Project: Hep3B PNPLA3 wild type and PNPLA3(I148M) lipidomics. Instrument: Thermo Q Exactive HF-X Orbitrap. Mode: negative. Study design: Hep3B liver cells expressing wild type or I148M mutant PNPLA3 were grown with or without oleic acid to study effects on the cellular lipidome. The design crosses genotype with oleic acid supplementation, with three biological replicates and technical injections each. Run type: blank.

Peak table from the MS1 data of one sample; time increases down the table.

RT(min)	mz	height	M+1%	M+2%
15.00	482.8769	1.1e4	-	-
15.01	260.0358	2.3e4	-	-
15.03	686.8394	1.7e4	-	-
15.03	312.8884	1.7e4	-	-
15.03	356.9241	1.6e4	-	-
15.03	239.1287	1.5e4	-	-
15.04	722.5888	1.7e4	-	-
15.04	239.9028	1.7e4	-	-
15.04	699.6159	1.7e4	-	-
15.04	402.9846	1.3e4	-	-
15.06	567.5365	2.3e4	-	-
15.06	257.1759	1.7e4	-	-
15.06	845.5360	1.2e4	-	-
15.07	272.8609	1.9e4	-	-
15.07	530.3097	1.5e4	-	-
15.07	250.9815	1.4e4	-	-
15.09	340.2035	2.0e4	-	-
15.10	367.9606	1.9e4	-	-
15.10	226.9847	1.8e4	-	-
15.12	618.8512	2.1e4	-	-
15.12	482.8766	1.9e4	-	-
15.12	306.9191	1.8e4	-	-
15.12	333.8951	1.4e4	-	-
15.13	374.9075	1.6e4	-	-
15.13	298.9574	1.5e4	-	-
15.13	209.9266	1.3e4	-	-
15.15	795.6342	1.8e4	-	-
15.15	213.1130	1.0e4	-	-
15.16	716.6166	2.5e4	-	-
15.16	215.0046	1.9e4	-	-
15.16	538.5288	1.7e4	-	-
15.16	297.1619	1.6e4	-	-
15.16	335.8915	1.2e4	-	-
15.18	228.9939	2.8e4	-	-
15.18	727.6009	2.2e4	-	-
15.18	799.5690	2.0e4	-	-
15.18	604.8725	1.8e4	-	-
15.19	629.4436	2.1e4	-	-
15.19	472.9182	2.0e4	-	-
15.19	757.6470	1.9e4	-	-
